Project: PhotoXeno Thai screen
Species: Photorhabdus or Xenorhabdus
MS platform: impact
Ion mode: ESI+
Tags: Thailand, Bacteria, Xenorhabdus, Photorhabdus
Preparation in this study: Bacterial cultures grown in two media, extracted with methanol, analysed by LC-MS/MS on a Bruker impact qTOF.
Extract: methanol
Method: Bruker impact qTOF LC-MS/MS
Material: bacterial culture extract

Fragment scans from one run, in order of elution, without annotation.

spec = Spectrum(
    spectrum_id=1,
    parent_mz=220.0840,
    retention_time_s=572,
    masses=np.array([165.0700, 189.0699, 190.0770, 191.0854, 192.0916, 193.0962]),
    heights=np.array([10, 14, 13, 100, 34, 4])
)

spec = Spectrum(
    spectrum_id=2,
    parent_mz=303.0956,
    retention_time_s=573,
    masses=np.array([95.0835, 100.1194, 105.0325, 107.0844, 115.0541, 128.0598, 142.0412, 143.0456, 153.0520, 155.0564, 172.2047, 191.0888, 192.0925, 193.0964, 194.1002, 203.0827, 204.0907, 205.0955, 206.1033, 207.1053, 207.1301, 208.1209, 220.0918, 220.7494, 221.0920, 222.0952, 224.2381, 225.2419, 235.1114, 236.1144, 242.2462, 243.0785, 250.9810, 266.2487, 294.1607, 303.0972]),
    heights=np.array([13, 5, 12, 7, 8, 4, 5, 5, 4, 4, 5, 7, 39, 45, 12, 9, 14, 16, 24, 5, 4, 5, 15, 5, 100, 11, 33, 4, 8, 13, 8, 11, 6, 5, 7, 6])
)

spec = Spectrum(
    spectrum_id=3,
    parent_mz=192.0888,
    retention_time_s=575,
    masses=np.array([115.0527, 152.0624, 165.0700, 166.0732, 178.0786, 189.0701, 190.0770, 192.0919]),
    heights=np.array([7, 6, 42, 7, 3, 84, 47, 100])
)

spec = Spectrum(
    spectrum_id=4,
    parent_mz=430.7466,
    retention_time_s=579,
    masses=np.array([120.0798, 121.0833, 169.1331, 171.1487, 183.1138, 190.1225, 191.1255, 197.1284, 199.1440, 203.1181, 217.1540, 218.1180, 219.1207, 221.1292, 231.1117, 254.1869, 272.1981, 273.1953, 296.1968, 301.1547, 302.1586, 302.1853, 314.2076, 317.6826, 318.1841, 318.6906, 319.1659, 328.1646, 330.1794, 331.6822, 381.2154, 401.2532, 413.2778, 418.2346, 419.2640, 420.2278]),
    heights=np.array([96, 8, 26, 4, 6, 100, 13, 18, 9, 6, 30, 37, 6, 7, 5, 7, 4, 4, 10, 91, 14, 8, 6, 6, 5, 4, 11, 7, 7, 6, 4, 7, 4, 7, 6, 12])
)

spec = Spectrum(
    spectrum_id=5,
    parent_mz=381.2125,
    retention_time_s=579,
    masses=np.array([95.0827, 101.0025, 102.0537, 107.0843, 109.1007, 117.0686, 129.0676, 130.0849, 131.0849, 132.1015, 133.1045, 143.0853, 145.1007, 154.0865, 204.0974, 211.1494, 229.1595, 250.2515, 268.2630, 268.2945, 269.2648, 298.2721, 303.0996, 304.1027, 305.1047, 314.2467, 332.2602, 360.2526, 361.2554, 363.3361, 364.3409, 367.2955, 378.2670, 379.2680]),
    heights=np.array([4, 15, 7, 5, 4, 11, 7, 6, 16, 92, 15, 4, 4, 8, 4, 9, 4, 21, 49, 3, 10, 4, 100, 9, 4, 8, 8, 15, 3, 10, 3, 18, 5, 4])
)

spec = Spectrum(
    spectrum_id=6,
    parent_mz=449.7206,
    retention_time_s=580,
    masses=np.array([95.0852, 102.0666, 128.1058, 205.1019, 216.0611, 220.0887, 221.0938, 235.1108, 237.0672, 248.0838, 261.0360, 263.1053, 280.2602, 281.1165, 281.1530, 294.1896, 298.1031, 311.2569, 312.2632, 312.7352, 327.6571, 336.6574, 343.2806, 348.1036, 350.6553, 351.1547, 371.8007, 377.1870, 378.2745, 400.1904, 400.6885, 401.1909, 401.6925, 444.0314, 449.7246]),
    heights=np.array([5, 4, 3, 9, 4, 13, 7, 8, 3, 4, 5, 6, 5, 4, 4, 4, 3, 100, 12, 3, 4, 5, 3, 3, 17, 9, 3, 9, 3, 49, 26, 7, 4, 4, 66])
)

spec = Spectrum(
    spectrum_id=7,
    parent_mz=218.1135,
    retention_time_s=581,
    masses=np.array([142.0417, 165.0709, 178.0763, 189.0693, 190.0779, 191.0851, 192.0922, 193.0960, 202.0783, 203.0849, 204.0933]),
    heights=np.array([3, 8, 3, 11, 11, 100, 37, 8, 4, 4, 4])
)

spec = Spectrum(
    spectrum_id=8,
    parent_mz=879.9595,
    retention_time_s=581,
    masses=np.array([99.0782, 102.0657, 113.0577, 115.0747, 117.0902, 124.0795, 133.0856, 144.0769, 146.0934, 155.1000, 157.1202, 166.0913, 168.1069, 177.1122, 178.1134, 188.1027, 190.1215, 199.1244, 210.1156, 221.1394, 232.1271, 243.1514, 254.1412, 265.1444, 449.7254, 450.2247, 625.3687, 643.3794, 644.3870, 687.8765, 688.3717, 688.8690, 689.3748, 783.4017, 860.4831, 861.4831]),
    heights=np.array([13, 31, 11, 15, 26, 24, 100, 9, 32, 20, 9, 11, 13, 49, 11, 14, 9, 9, 9, 16, 11, 13, 7, 10, 11, 11, 11, 23, 11, 9, 9, 8, 10, 9, 25, 7])
)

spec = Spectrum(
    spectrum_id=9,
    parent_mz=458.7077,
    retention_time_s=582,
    masses=np.array([142.1219, 187.1442, 188.1465, 215.1390, 216.1420, 226.2532, 227.2561, 244.2635, 245.2667, 357.3484, 440.3841]),
    heights=np.array([3, 100, 11, 33, 4, 29, 5, 62, 11, 6, 5])
)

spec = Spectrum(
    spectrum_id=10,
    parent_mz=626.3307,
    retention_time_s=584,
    masses=np.array([99.0794, 102.0662, 111.0722, 113.0584, 115.0743, 117.0903, 122.0631, 124.0797, 131.0695, 133.0852, 134.0882, 144.0762, 146.0927, 155.0983, 157.1223, 159.1008, 166.0901, 168.1070, 177.1120, 178.1156, 188.1036, 190.1205, 199.1259, 210.1165, 221.1391, 226.2527, 253.1554, 357.3459, 598.3378, 626.3336]),
    heights=np.array([4, 41, 3, 3, 5, 11, 2, 38, 4, 58, 3, 9, 18, 9, 4, 2, 9, 6, 22, 2, 5, 3, 3, 3, 5, 2, 2, 2, 2, 100])
)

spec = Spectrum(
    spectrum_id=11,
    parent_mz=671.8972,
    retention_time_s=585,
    masses=np.array([99.0793, 102.0663, 113.0593, 115.0746, 117.0900, 124.0799, 131.0694, 133.0853, 134.0885, 144.0768, 146.0931, 155.0985, 157.1219, 166.0902, 168.1070, 175.0970, 175.1329, 177.1120, 188.1030, 190.1198, 199.1250, 210.1166, 212.1335, 221.1382, 232.1293, 243.1511, 244.2641, 253.1548, 254.1426, 265.1648, 271.1668, 357.3473, 358.3505, 370.2318, 384.2477, 671.9002]),
    heights=np.array([17, 42, 5, 10, 30, 48, 10, 100, 5, 17, 34, 19, 17, 16, 17, 6, 4, 49, 12, 11, 12, 8, 4, 20, 6, 7, 6, 5, 6, 9, 4, 15, 4, 4, 4, 5])
)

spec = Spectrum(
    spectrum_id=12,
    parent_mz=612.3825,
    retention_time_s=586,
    masses=np.array([99.0790, 101.0951, 102.0662, 111.0715, 113.0583, 115.0744, 117.0902, 124.0798, 131.0693, 133.0853, 134.0883, 144.0762, 146.0930, 155.0981, 157.1216, 166.0899, 168.1061, 175.0965, 175.1328, 177.1121, 178.1151, 188.1034, 190.1203, 199.1250, 210.1170, 212.1325, 221.1384, 232.1289, 243.1517, 253.1546, 254.1428, 265.1643, 271.1664, 357.3463, 370.2323]),
    heights=np.array([14, 3, 51, 4, 4, 8, 30, 51, 6, 100, 8, 14, 38, 20, 10, 13, 14, 6, 4, 55, 3, 10, 8, 10, 10, 5, 17, 9, 5, 4, 4, 6, 3, 4, 6])
)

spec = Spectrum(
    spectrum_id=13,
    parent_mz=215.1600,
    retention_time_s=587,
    masses=np.array([98.0577, 114.0471, 115.0535, 124.0416, 131.0473, 134.9755, 137.0231, 138.1275, 139.1195, 140.0455, 143.0448, 154.0761, 165.0699, 177.0687, 189.0720, 190.0778, 191.0848, 192.0934, 193.0972, 202.0788, 204.0957]),
    heights=np.array([11, 4, 11, 6, 3, 4, 3, 4, 3, 3, 3, 4, 9, 4, 17, 16, 100, 34, 3, 4, 7])
)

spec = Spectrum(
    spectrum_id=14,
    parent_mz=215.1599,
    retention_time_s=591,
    masses=np.array([95.0589, 97.9667, 98.0606, 99.0884, 109.0110, 109.0720, 110.0788, 115.0533, 116.9673, 126.1295, 131.0173, 134.9544, 134.9750, 139.0325, 145.9849, 150.9835, 154.0746, 155.0582, 156.0002, 158.9520, 160.0796, 165.0706, 169.9883, 170.0594, 171.0911, 189.0703, 190.0793, 191.0855, 192.0930, 192.1434, 198.2220, 199.2206, 202.0775, 203.0845, 204.0944, 212.1541]),
    heights=np.array([4, 4, 9, 4, 3, 4, 5, 18, 5, 4, 4, 4, 4, 4, 4, 5, 6, 5, 5, 4, 4, 15, 4, 8, 4, 12, 16, 100, 39, 4, 4, 4, 6, 5, 5, 4])
)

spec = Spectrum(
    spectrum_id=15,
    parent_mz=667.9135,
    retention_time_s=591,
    masses=np.array([99.0791, 102.0662, 111.0724, 113.0585, 115.0745, 117.0903, 118.0931, 124.0798, 131.0697, 133.0852, 134.0887, 144.0768, 146.0936, 155.0981, 159.1014, 166.0897, 168.1061, 175.1316, 177.1123, 188.1036, 190.1210, 196.1335, 198.2215, 199.1246, 210.1166, 221.1385, 232.1299, 240.2315, 253.1532, 258.2429, 265.1633, 267.1704, 285.1812, 329.1822, 370.2354, 384.2484]),
    heights=np.array([7, 75, 4, 6, 12, 29, 4, 65, 6, 100, 6, 19, 24, 10, 4, 14, 13, 3, 36, 9, 5, 5, 13, 5, 9, 10, 5, 10, 5, 7, 3, 9, 4, 3, 5, 5])
)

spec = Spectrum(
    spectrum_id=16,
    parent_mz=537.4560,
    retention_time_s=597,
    masses=np.array([99.0786, 100.1097, 102.0664, 113.0592, 117.0896, 124.0797, 129.1017, 130.0856, 131.0676, 133.0854, 137.0663, 144.0774, 146.0933, 147.1137, 148.1156, 152.0612, 155.0991, 166.0917, 177.1124, 188.1031, 198.2200, 210.1185, 221.1374, 226.2552, 240.2329, 241.2358, 245.1422, 258.2415, 260.1964, 273.0938, 274.0945, 280.2238, 281.2267, 282.2461, 366.3364, 391.3038]),
    heights=np.array([9, 10, 64, 7, 20, 51, 12, 22, 7, 100, 6, 7, 29, 44, 10, 6, 14, 5, 24, 6, 7, 5, 24, 6, 15, 5, 6, 16, 5, 12, 6, 82, 11, 6, 7, 7])
)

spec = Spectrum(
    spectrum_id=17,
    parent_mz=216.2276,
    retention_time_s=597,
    masses=np.array([107.0841, 108.0870, 111.0410, 115.0556, 116.0571, 122.0585, 127.9799, 128.0193, 129.0693, 134.9552, 136.9734, 146.0365, 165.0683, 178.0776, 184.1570, 189.0709, 190.0780, 191.0854, 192.0935, 203.0855, 214.1592]),
    heights=np.array([4, 3, 4, 7, 3, 4, 4, 3, 5, 4, 3, 3, 6, 3, 3, 16, 10, 100, 22, 7, 7])
)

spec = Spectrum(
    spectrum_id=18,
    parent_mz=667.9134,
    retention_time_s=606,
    masses=np.array([99.0795, 102.0663, 115.0744, 117.0904, 124.0797, 131.0692, 133.0851, 143.1166, 144.0763, 146.0930, 155.0980, 166.0898, 168.1067, 175.0961, 177.1123, 188.1030, 190.1202, 199.1252, 210.1162, 221.1385, 232.1294, 243.1523, 253.1547, 254.1433, 265.1636, 267.1704, 271.1657, 285.1805, 342.2391, 356.2538, 370.2347, 384.2488, 385.2524, 497.3320, 561.3512, 667.9153]),
    heights=np.array([9, 52, 8, 29, 47, 8, 100, 6, 14, 29, 24, 15, 15, 6, 54, 12, 9, 13, 7, 19, 7, 7, 15, 6, 7, 21, 8, 11, 7, 8, 14, 29, 6, 13, 7, 7])
)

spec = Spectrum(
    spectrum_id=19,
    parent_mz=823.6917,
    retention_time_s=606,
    masses=np.array([99.0799, 102.0660, 113.0590, 115.0744, 117.0899, 124.0800, 133.0851, 134.0880, 144.0764, 146.0929, 155.0989, 166.0905, 168.1062, 175.0951, 175.1349, 177.1126, 188.1041, 199.1247, 213.1582, 221.1385, 227.1754, 232.1293, 254.2838, 255.2870, 265.1647, 272.2943, 273.2993, 281.2215, 326.2449, 340.2592, 411.3353, 439.3272, 453.3424, 524.4166, 552.4119, 553.4139]),
    heights=np.array([9, 37, 7, 7, 28, 36, 100, 10, 15, 24, 15, 14, 12, 6, 6, 42, 19, 8, 7, 12, 19, 9, 27, 6, 5, 29, 6, 6, 23, 11, 8, 16, 8, 6, 58, 18])
)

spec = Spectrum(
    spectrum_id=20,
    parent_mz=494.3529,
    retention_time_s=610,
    masses=np.array([102.0661, 107.0844, 117.0897, 124.0812, 129.1004, 133.0856, 146.0933, 147.1154, 149.0847, 155.0963, 157.1233, 171.1133, 177.1120, 207.1092, 217.1979, 227.1708, 240.2331, 251.1248, 256.1267, 312.6731, 315.6953, 321.6784, 322.1860, 322.6796, 330.6872, 351.2964, 351.3246, 432.3161, 441.3697, 442.3775, 450.3310, 459.3790, 468.3564, 481.3248, 491.7125, 494.3553]),
    heights=np.array([23, 2, 2, 12, 3, 16, 7, 3, 3, 4, 2, 4, 3, 3, 3, 4, 3, 4, 2, 7, 3, 9, 3, 3, 6, 4, 2, 4, 2, 2, 9, 5, 3, 2, 3, 100])
)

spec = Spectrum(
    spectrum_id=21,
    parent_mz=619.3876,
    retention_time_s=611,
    masses=np.array([99.0794, 102.0663, 111.0712, 115.0744, 117.0900, 120.0797, 124.0796, 133.0852, 134.0879, 144.0767, 146.0935, 155.0986, 166.0893, 168.1072, 177.1121, 185.1639, 188.1017, 190.1203, 199.1789, 213.1599, 217.1350, 221.1387, 227.1752, 233.1642, 245.1328, 247.1441, 261.1594, 262.1640, 267.1497, 279.1172, 295.1434, 360.2281, 374.2451, 392.2006, 408.2290, 615.3534]),
    heights=np.array([8, 73, 7, 8, 18, 23, 65, 100, 8, 9, 28, 14, 7, 9, 38, 6, 6, 5, 6, 10, 5, 9, 14, 15, 7, 10, 19, 5, 7, 6, 10, 8, 10, 6, 7, 5])
)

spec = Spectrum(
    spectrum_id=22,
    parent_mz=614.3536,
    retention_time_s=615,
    masses=np.array([99.0793, 102.0663, 108.0841, 111.0723, 113.0582, 115.0741, 117.0903, 124.0798, 131.0691, 133.0851, 134.0888, 144.0760, 146.0932, 155.0986, 157.1216, 166.0900, 168.1078, 175.1327, 177.1125, 188.1031, 190.1196, 199.1247, 221.1384, 254.1409, 280.2991, 610.3844, 611.3860]),
    heights=np.array([8, 71, 3, 7, 5, 11, 25, 57, 8, 100, 5, 19, 26, 16, 4, 9, 12, 4, 36, 6, 4, 4, 9, 3, 5, 40, 7])
)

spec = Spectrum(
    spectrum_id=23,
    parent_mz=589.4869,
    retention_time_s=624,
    masses=np.array([99.0793, 102.0662, 113.0581, 115.0743, 117.0897, 124.0797, 131.0698, 133.0851, 134.0885, 144.0765, 146.0925, 155.0982, 166.0896, 168.1067, 177.1121, 188.1030, 210.1160, 221.1385, 232.1293, 306.2401, 307.2434]),
    heights=np.array([5, 58, 5, 8, 12, 50, 5, 75, 3, 10, 21, 11, 7, 7, 24, 6, 3, 4, 4, 100, 17])
)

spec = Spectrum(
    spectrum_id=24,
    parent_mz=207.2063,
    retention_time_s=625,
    masses=np.array([95.0830, 98.0577, 98.9761, 99.0599, 105.0150, 108.0785, 110.9735, 114.0876, 115.9613, 124.9619, 127.0054, 127.0526, 128.0605, 130.9176, 131.9709, 136.0680, 137.0938, 138.1256, 138.9910, 139.0772, 139.9506, 145.0647, 147.1170, 148.0983, 148.9769, 154.0732, 156.1642, 174.0267, 179.0832, 183.1463, 189.0695, 190.0777, 202.0777, 203.0865, 204.0920, 205.1017]),
    heights=np.array([13, 100, 17, 12, 16, 10, 12, 22, 11, 20, 21, 19, 15, 11, 12, 11, 11, 37, 11, 21, 11, 20, 12, 12, 19, 31, 19, 12, 11, 15, 33, 16, 24, 23, 37, 47])
)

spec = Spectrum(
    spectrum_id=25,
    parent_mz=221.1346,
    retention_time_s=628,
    masses=np.array([95.0822, 96.0396, 105.0293, 107.0646, 115.0529, 118.0220, 118.0394, 121.0255, 123.0788, 124.1161, 132.0510, 132.9353, 132.9593, 134.9560, 135.8919, 141.0677, 146.0593, 147.0671, 147.9586, 153.1323, 156.0281, 158.0477, 162.0327, 162.9447, 164.9445, 165.0564, 165.0725, 167.9350, 189.0710, 189.0896, 190.0780, 191.0861, 192.0905, 193.0950, 199.0619, 204.0983]),
    heights=np.array([12, 4, 5, 6, 8, 6, 5, 4, 4, 4, 6, 4, 6, 5, 5, 7, 5, 5, 5, 5, 9, 5, 6, 5, 4, 5, 22, 4, 14, 5, 20, 100, 30, 8, 4, 6])
)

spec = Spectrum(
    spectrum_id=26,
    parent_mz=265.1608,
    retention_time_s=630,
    masses=np.array([95.0842, 96.0877, 97.1001, 109.1000, 123.1159, 137.1310, 224.2370, 225.2412]),
    heights=np.array([100, 8, 7, 39, 10, 4, 32, 6])
)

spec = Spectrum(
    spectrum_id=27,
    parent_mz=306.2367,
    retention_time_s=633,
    masses=np.array([97.9905, 105.0672, 112.0060, 112.0726, 121.0372, 121.0750, 122.0962, 127.0387, 127.9760, 130.0170, 130.0876, 133.0634, 138.0198, 139.9984, 142.9871, 163.1219, 166.9982, 167.0145, 171.1133, 177.1391, 186.0781, 199.9999, 210.1080, 220.1086, 224.1533, 224.2405, 232.1633, 234.1126, 235.1383, 248.1406, 266.2445, 285.2216, 294.7194, 302.6956, 304.1953, 306.2399]),
    heights=np.array([3, 3, 10, 2, 1, 2, 2, 2, 2, 2, 1, 2, 1, 1, 1, 2, 1, 1, 2, 1, 1, 1, 1, 1, 2, 2, 1, 1, 1, 1, 1, 2, 2, 1, 1, 100])
)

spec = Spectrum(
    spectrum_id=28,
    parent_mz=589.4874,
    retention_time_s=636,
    masses=np.array([102.0665, 124.0800, 133.0853, 177.1121, 306.2402, 307.2433]),
    heights=np.array([8, 6, 10, 4, 100, 17])
)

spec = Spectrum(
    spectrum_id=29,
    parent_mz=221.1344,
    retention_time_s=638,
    masses=np.array([95.0835, 96.0869, 105.0309, 107.0468, 109.1002, 110.0182, 112.0052, 118.9987, 121.0628, 126.9661, 132.0209, 132.9985, 134.9544, 135.0442, 140.9542, 143.0115, 143.0481, 145.0640, 147.0652, 147.1131, 153.1093, 156.0780, 162.9485, 164.9633, 165.0716, 165.9685, 166.0507, 174.0900, 178.0806, 189.0695, 190.0779, 191.0831, 192.0937, 193.0969, 195.1480, 204.0881]),
    heights=np.array([31, 10, 13, 18, 41, 9, 18, 16, 12, 11, 10, 16, 10, 19, 23, 10, 10, 13, 10, 14, 14, 13, 15, 10, 37, 12, 11, 13, 9, 24, 23, 100, 56, 24, 12, 9])
)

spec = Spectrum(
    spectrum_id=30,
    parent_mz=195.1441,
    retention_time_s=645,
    masses=np.array([96.0404, 96.0791, 97.0362, 98.0588, 99.0530, 100.0748, 101.0806, 106.0361, 106.9870, 107.0484, 108.0198, 109.0874, 110.0594, 111.1001, 118.0601, 118.9404, 125.0105, 126.0790, 128.9512, 131.0986, 134.0815, 135.0428, 136.1113, 137.0702, 140.0137, 154.0752, 154.0886, 160.1000, 164.1078, 165.1078, 165.1914, 169.1362, 178.1205, 189.0703, 191.0842, 192.0934]),
    heights=np.array([13, 11, 11, 100, 11, 21, 13, 13, 18, 22, 12, 14, 11, 14, 11, 11, 14, 17, 11, 11, 12, 43, 12, 15, 11, 28, 15, 13, 33, 16, 21, 24, 16, 15, 41, 16])
)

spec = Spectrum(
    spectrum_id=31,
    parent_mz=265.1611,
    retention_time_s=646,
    masses=np.array([95.0479, 95.0595, 95.0847, 98.9830, 103.0527, 109.1032, 116.9837, 120.0451, 126.9749, 136.0758, 140.9977, 141.9929, 144.0442, 150.9218, 150.9531, 152.0732, 152.9692, 153.0788, 156.8926, 164.9764, 175.9084, 176.0779, 183.9241, 189.0697, 191.0837, 192.0910, 192.1185, 202.0780, 203.0813, 204.0915, 204.8827, 219.0795, 220.0897, 224.2366, 232.2083, 251.0432]),
    heights=np.array([17, 19, 88, 20, 21, 21, 30, 30, 41, 16, 33, 17, 17, 17, 23, 23, 19, 21, 17, 17, 18, 19, 16, 24, 100, 77, 19, 26, 22, 16, 17, 17, 31, 54, 21, 19])
)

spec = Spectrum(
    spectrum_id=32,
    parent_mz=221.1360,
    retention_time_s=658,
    masses=np.array([95.0825, 96.9355, 101.9515, 106.0660, 108.0126, 108.0797, 113.9617, 114.0454, 121.0991, 122.0247, 123.0131, 124.0415, 131.9609, 132.0811, 134.0190, 134.9306, 134.9560, 135.1161, 136.0156, 146.0605, 149.0294, 158.0968, 163.0806, 163.9862, 165.0881, 166.0531, 166.1206, 168.1344, 169.0076, 177.1041, 181.0583, 189.0695, 190.0799, 191.0855, 192.0948, 219.0804]),
    heights=np.array([15, 6, 8, 7, 7, 6, 8, 7, 7, 10, 11, 6, 7, 8, 8, 7, 19, 7, 7, 18, 7, 8, 9, 7, 8, 8, 8, 12, 6, 8, 6, 33, 10, 100, 34, 12])
)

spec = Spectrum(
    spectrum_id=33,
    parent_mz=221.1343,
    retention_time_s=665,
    masses=np.array([95.0839, 96.9602, 104.9294, 106.0722, 106.9215, 115.0525, 118.0423, 118.9219, 119.0483, 121.9740, 122.8501, 123.0958, 124.9362, 130.0272, 134.9772, 135.0455, 140.0375, 141.9379, 146.0602, 156.0428, 163.9423, 165.0716, 165.9689, 167.0015, 175.9698, 177.0702, 189.0687, 190.0689, 191.0864, 191.1263, 192.0879, 195.9508, 204.1125, 205.0018, 205.0985, 217.0972]),
    heights=np.array([14, 10, 7, 8, 7, 19, 14, 7, 6, 9, 6, 7, 5, 17, 15, 7, 9, 7, 6, 11, 6, 17, 6, 9, 20, 9, 16, 11, 100, 9, 14, 6, 8, 7, 6, 13])
)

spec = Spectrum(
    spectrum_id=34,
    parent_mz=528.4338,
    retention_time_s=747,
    masses=np.array([97.0997, 102.0658, 117.0890, 124.0799, 126.0536, 133.0850, 144.0651, 146.0928, 195.1123, 211.1436, 239.1389, 240.1418, 254.2839, 255.2881, 257.1496, 272.2943, 273.2981, 367.3692, 385.3781, 386.3832, 510.4254]),
    heights=np.array([4, 12, 3, 10, 5, 13, 3, 5, 7, 12, 31, 5, 99, 16, 4, 100, 18, 8, 38, 10, 7])
)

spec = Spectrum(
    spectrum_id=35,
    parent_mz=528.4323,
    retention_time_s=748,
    masses=np.array([97.1005, 102.0662, 117.0903, 124.0793, 133.0851, 144.0642, 146.0930, 177.1129, 195.1114, 211.1430, 239.1398, 240.1428, 254.2839, 255.2878, 272.2944, 273.2981, 367.3683, 385.3792, 386.3840, 510.4272]),
    heights=np.array([3, 22, 4, 14, 20, 3, 7, 7, 8, 8, 28, 5, 100, 16, 90, 14, 7, 32, 5, 9])
)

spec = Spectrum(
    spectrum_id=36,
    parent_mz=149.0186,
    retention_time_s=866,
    masses=np.array([98.0708, 98.9633, 103.0533, 103.9540, 105.0294, 107.0577, 107.0714, 111.0433, 116.0595, 119.0362, 120.0527, 120.0780, 120.9449, 121.0268, 121.0818, 121.9676, 124.0975, 131.9629, 133.9594, 134.0961, 134.9582, 135.1185, 137.0539, 149.0225]),
    heights=np.array([19, 7, 14, 10, 15, 9, 32, 13, 8, 6, 9, 16, 6, 100, 7, 11, 15, 18, 24, 20, 16, 13, 11, 46])
)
